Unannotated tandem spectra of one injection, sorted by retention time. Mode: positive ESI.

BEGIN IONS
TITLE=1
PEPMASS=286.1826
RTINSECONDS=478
128.044 3
133.047 4
146.060 15
147.068 6
172.074 3
174.053 12
175.061 100
176.062 4
183.076 4
185.083 4
186.053 73
187.058 6
188.068 31
189.075 5
192.058 3
200.067 7
201.078 3
202.080 9
212.104 3
228.097 4
230.118 4
284.329 4
END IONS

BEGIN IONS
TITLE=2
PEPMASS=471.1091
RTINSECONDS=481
116.050 11
117.054 8
172.111 100
193.200 6
213.072 8
279.895 7
286.038 10
468.398 5
469.361 12
END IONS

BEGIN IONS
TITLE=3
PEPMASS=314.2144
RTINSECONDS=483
115.057 10
132.043 10
146.059 13
147.067 9
159.075 6
160.069 7
174.058 17
175.064 54
176.077 6
184.080 6
186.057 25
187.058 7
188.074 9
189.066 14
198.096 7
200.066 7
203.098 9
226.116 9
259.221 8
312.231 5
312.352 10
314.216 100
END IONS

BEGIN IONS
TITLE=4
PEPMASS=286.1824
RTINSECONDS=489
118.062 3
146.059 12
147.065 4
156.080 4
159.063 2
162.053 5
172.073 4
174.053 12
175.060 100
176.067 5
184.074 3
186.052 77
187.058 11
188.068 32
189.077 6
198.087 4
199.091 3
200.070 10
201.076 12
202.080 6
203.095 2
216.095 3
END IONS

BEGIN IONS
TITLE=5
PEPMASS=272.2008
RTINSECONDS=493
132.079 5
146.079 9
147.059 7
158.055 7
159.067 41
160.079 9
161.082 5
172.078 17
175.062 42
184.071 54
185.081 42
186.062 15
187.067 6
188.065 10
196.109 6
198.087 9
202.090 7
270.184 43
270.307 7
272.200 100
END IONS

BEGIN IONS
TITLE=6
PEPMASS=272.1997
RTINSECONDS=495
130.065 4
146.055 5
147.066 8
159.066 32
160.070 5
172.075 7
173.077 4
174.084 3
175.062 17
184.071 14
185.079 11
186.062 11
189.077 4
198.084 10
202.081 4
242.147 3
270.184 18
272.197 100
END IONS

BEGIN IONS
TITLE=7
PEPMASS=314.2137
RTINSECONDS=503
130.073 11
133.085 8
146.056 10
162.055 11
172.077 7
174.057 16
175.059 42
176.069 15
177.060 8
184.076 13
186.057 20
188.068 36
189.075 12
198.096 8
201.077 7
202.094 11
203.098 8
211.114 8
227.123 10
312.185 21
312.352 8
314.214 100
END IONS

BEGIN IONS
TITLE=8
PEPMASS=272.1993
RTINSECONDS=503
147.067 8
159.063 22
160.065 11
161.050 8
168.080 31
172.075 17
173.127 8
174.059 8
175.060 35
184.077 48
185.081 32
186.090 32
188.065 31
214.079 12
270.184 38
272.196 100
END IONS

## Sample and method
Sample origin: Pseudomonas aeruginosa
Mass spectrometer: microTOF LC
Sample: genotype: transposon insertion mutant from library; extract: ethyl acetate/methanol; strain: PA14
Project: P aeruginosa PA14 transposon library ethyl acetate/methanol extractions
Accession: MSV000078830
